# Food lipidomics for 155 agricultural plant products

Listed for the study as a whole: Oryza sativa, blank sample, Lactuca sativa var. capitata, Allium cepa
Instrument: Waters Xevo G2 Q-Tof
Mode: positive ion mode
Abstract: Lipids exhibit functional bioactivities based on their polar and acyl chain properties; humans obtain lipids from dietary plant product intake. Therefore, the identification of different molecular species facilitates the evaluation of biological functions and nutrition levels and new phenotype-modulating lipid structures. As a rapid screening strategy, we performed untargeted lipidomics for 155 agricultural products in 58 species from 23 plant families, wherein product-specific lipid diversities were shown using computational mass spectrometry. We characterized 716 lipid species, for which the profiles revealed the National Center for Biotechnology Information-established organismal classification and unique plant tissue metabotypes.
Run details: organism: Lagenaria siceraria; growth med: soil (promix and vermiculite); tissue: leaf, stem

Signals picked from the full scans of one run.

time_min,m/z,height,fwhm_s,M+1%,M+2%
9.60,301.214,4.4e2,2,-,-
9.61,170.127,1.3e3,2,-,-
9.61,536.431,9.4e2,4,50,-
9.61,780.544,4.0e2,3,-,-
9.61,997.892,3.9e2,1,-,-
9.61,758.566,4.0e2,3,-,-
9.61,209.079,3.9e2,2,-,-
9.61,188.956,1.0e3,1,-,-
9.62,142.125,3.7e2,2,-,-
9.62,142.118,7.2e2,3,-,-
9.62,139.126,3.3e2,3,-,-
9.63,695.465,5.8e2,1,-,-
9.63,1007.896,4.8e2,2,-,-
9.63,931.856,5.8e2,7,-,-
9.63,112.100,5.8e2,2,-,-
9.63,689.499,5.3e2,5,-,-
9.63,450.361,3.9e2,4,-,-
9.63,199.169,3.2e2,3,-,-
9.64,536.438,1.0e3,7,-,-
9.64,893.520,7.4e2,3,-,-
9.64,188.952,5.5e2,2,-,-
9.64,1009.916,5.4e2,3,-,-
9.64,818.770,4.6e2,2,-,-
9.64,139.121,8.3e2,2,-,-
9.64,427.360,3.9e2,2,-,-
9.65,1048.936,5.4e2,3,60,-
9.65,118.085,4.3e2,3,-,-
9.65,170.129,1.2e3,5,-,-
9.65,207.157,4.5e2,3,-,-
9.65,392.286,4.0e2,3,-,-
9.65,427.386,3.6e2,7,-,-
9.65,188.962,3.7e2,3,-,-
9.65,907.516,3.1e2,3,-,-
9.66,956.846,1.2e3,2,-,-
9.66,1009.897,9.9e2,5,37,-
9.66,997.914,6.0e2,2,-,-
9.66,714.513,5.2e2,3,-,-
9.66,852.813,3.7e2,1,-,-
9.66,170.154,3.6e2,8,-,-
9.66,1050.924,6.2e2,2,-,-
